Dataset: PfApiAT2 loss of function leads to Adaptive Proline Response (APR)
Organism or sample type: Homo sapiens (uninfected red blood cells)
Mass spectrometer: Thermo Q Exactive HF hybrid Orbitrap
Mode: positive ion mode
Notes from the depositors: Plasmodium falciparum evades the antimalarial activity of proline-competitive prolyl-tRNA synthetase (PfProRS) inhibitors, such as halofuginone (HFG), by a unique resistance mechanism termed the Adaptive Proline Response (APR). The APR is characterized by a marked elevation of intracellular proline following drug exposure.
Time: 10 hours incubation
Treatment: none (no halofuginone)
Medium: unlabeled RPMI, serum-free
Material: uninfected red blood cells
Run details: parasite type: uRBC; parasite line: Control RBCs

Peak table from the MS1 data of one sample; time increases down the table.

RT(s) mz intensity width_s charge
513 263.196 2.9e5 4 -
514 214.079 2.9e5 16 -
514 161.093 4.9e5 4 -
514 319.186 3.7e5 3 -
515 190.143 4.7e5 6 1
515 216.063 1.1e6 4 1
515 124.087 2.7e6 2 -
515 174.160 2.5e5 12 -
516 72.081 2.4e5 2 -
516 145.170 2.3e5 20 -
516 102.128 2.8e6 4 -
516 187.218 2.4e5 2 -
516 214.081 2.3e5 10 -
517 143.959 9.3e5 16 -
517 144.982 1.4e6 9 -
517 140.996 4.9e5 14 -
517 292.132 1.3e6 4 1
517 146.165 1.2e6 17 1
517 161.969 4.2e5 15 -
517 226.012 2.9e5 7 -
517 217.107 2.9e5 28 -
517 184.985 1.5e6 16 -
517 163.123 7.2e5 4 1
517 330.088 4.7e5 4 1
518 124.087 2.4e6 4 -
518 123.081 7.8e5 12 -
518 146.980 6.8e5 11 -
518 148.097 3.3e5 7 -
518 72.081 3.1e5 1 -
518 128.019 9.4e5 1 -
518 186.981 6.2e5 16 -
518 139.988 5.1e5 13 -
518 187.219 2.3e5 3 -
518 104.071 7.3e5 2 -
519 243.170 4.8e5 4 1
519 102.128 2.8e6 3 -
519 144.982 1.6e6 11 -
519 440.138 5.6e5 9 -
519 145.954 4.1e5 16 -
519 181.025 2.9e5 4 -
519 167.013 2.4e5 12 -
519 131.162 5.4e5 20 -
519 72.081 2.5e5 4 -
520 123.081 8.1e5 8 -
520 162.112 4.3e5 4 1
520 132.102 2.4e5 18 -
520 104.071 1.8e6 2 1
520 156.042 2.4e5 3 -
521 130.017 1.3e6 1 -
521 112.006 1.2e6 1 -
521 182.058 3.8e5 1 -
521 262.164 1.7e6 4 1
521 94.045 4.7e5 1 -
521 186.214 4.4e5 4 -
521 200.201 2.3e5 17 -
521 129.020 2.1e6 2 -
521 104.071 2.0e6 2 1
521 82.537 1.0e6 2 -
522 112.006 2.0e6 1 -
522 82.014 9.4e5 2 -
522 124.087 2.5e6 3 -
522 144.102 5.7e5 5 -
522 121.966 2.6e5 18 -
522 171.185 2.4e5 21 -
522 75.100 1.6e6 3 -
522 186.213 5.4e5 32 -
522 288.289 3.2e5 14 -
522 159.017 3.0e5 2 -
522 74.094 2.8e5 6 -
522 440.640 2.8e5 9 -
523 146.030 1.5e6 3 1
523 141.006 5.7e5 1 -
523 100.024 5.2e5 7 -
523 170.046 4.4e5 6 -
523 254.986 2.9e5 2 -
523 224.989 2.7e5 3 -
523 82.537 1.8e6 5 -
523 82.014 1.2e6 2 -
523 218.983 5.1e5 5 -
523 230.139 3.0e5 12 -
523 86.992 2.8e5 6 -
523 194.059 2.5e5 6 -
523 269.961 2.2e5 5 -
523 243.000 1.4e6 5 -
523 153.039 4.4e5 5 -
523 355.979 3.9e5 4 -
523 210.196 3.8e5 4 -
523 83.536 3.1e5 4 -
523 94.546 2.6e5 3 -
523 244.998 2.2e5 4 -
523 216.000 2.2e5 6 -
524 94.045 2.5e6 2 -
524 124.087 2.4e6 2 -
524 192.061 2.0e6 7 1
524 243.997 1.7e6 4 -
524 223.989 1.0e6 5 -
524 123.041 7.9e5 5 -
524 116.071 5.7e5 7 -
524 246.133 4.7e5 3 -
524 186.214 4.7e5 3 -
